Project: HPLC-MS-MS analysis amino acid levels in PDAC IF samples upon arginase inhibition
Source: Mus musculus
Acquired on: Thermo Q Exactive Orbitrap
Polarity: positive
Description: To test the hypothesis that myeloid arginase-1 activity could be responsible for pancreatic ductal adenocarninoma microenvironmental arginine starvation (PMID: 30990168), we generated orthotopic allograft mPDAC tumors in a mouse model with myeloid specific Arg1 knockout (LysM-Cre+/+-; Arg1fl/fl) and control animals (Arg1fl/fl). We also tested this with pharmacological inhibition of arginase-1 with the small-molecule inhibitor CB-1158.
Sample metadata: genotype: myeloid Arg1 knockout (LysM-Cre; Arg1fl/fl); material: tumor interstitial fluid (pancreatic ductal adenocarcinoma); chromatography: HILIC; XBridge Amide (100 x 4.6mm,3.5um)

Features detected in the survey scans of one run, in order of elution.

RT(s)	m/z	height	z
562	178.059	2.8e5	-
562	178.925	2.3e5	-
562	71.242	2.3e5	-
562	396.985	2.2e5	-
562	344.928	1.9e5	-
562	449.010	1.8e5	-
562	301.028	1.6e5	-
562	313.998	1.5e5	-
562	192.040	1.4e5	-
562	488.913	1.3e5	-
562	164.920	1.3e5	-
562	142.938	1.2e5	-
562	494.962	1.2e5	-
562	225.083	9.6e4	-
562	123.968	9.0e4	-
562	120.982	8.5e4	-
564	202.979	6.2e5	-
564	478.988	2.1e5	-
564	98.919	2.1e5	-
564	209.051	1.8e5	-
564	426.930	1.4e5	-
564	151.980	6.9e4	-
565	265.112	2.4e5	-
565	274.990	1.8e5	-
565	203.076	1.1e5	-
566	214.969	1.4e5	-
568	352.959	8.8e5	-
568	390.936	6.8e5	-
568	434.962	6.5e5	-
568	187.012	2.2e5	-
568	238.966	1.8e5	-
568	202.006	1.2e5	-
568	91.742	1.0e5	-
569	134.019	7.7e5	-
569	268.979	7.3e5	-
569	67.248	4.2e5	-
569	424.933	3.0e5	-
569	187.021	2.7e5	-
569	285.055	2.2e5	-
569	200.040	2.1e5	-
569	186.973	1.5e5	-
569	121.974	1.4e5	-
569	120.960	1.3e5	-
569	148.084	1.2e5	-
569	97.076	7.3e4	-
571	381.011	5.5e5	-
571	62.982	3.9e5	-
571	463.014	3.4e5	-
571	436.011	2.0e5	-
572	369.976	2.9e5	-
572	269.160	2.7e5	-
572	229.141	2.0e5	-
572	149.018	1.1e5	-
572	351.243	1.1e5	-
572	62.486	7.1e4	-
574	67.248	4.7e5	-
574	269.022	3.9e5	-
574	120.003	3.9e5	-
574	298.024	3.0e5	-
574	410.956	2.8e5	-
574	216.022	2.6e5	-
574	87.749	2.2e5	-
574	451.980	2.1e5	-
574	146.024	2.0e5	-
574	244.052	1.7e5	-
574	108.250	1.6e5	-
574	106.950	1.3e5	-
575	326.056	1.3e5	-
575	185.810	1.3e5	-
576	351.018	7.1e5	-
576	162.951	6.8e5	-
576	433.027	4.2e5	-
576	176.066	3.5e5	-
576	64.012	3.4e5	-
576	146.012	3.3e5	-
576	351.030	2.4e5	-
576	492.959	2.0e5	-
576	64.010	1.7e5	-
578	104.980	4.0e5	-
578	132.003	2.4e5	-
578	186.926	1.7e5	-
578	119.058	1.4e5	-
578	203.223	1.0e5	-
580	186.981	5.5e5	-
580	187.087	2.9e5	-
580	269.051	2.7e5	-
580	106.039	2.5e5	-
580	202.960	2.2e5	-
580	284.009	2.2e5	-
580	164.029	2.0e5	-
580	168.064	1.1e5	-
580	258.069	1.1e5	-
580	80.049	7.2e4	-
580	151.096	6.7e4	-
582	326.956	9.3e5	-
582	62.982	6.1e5	-
582	490.962	5.3e5	-
582	186.902	3.7e5	-
582	65.013	3.0e5	-
582	268.837	2.6e5	-
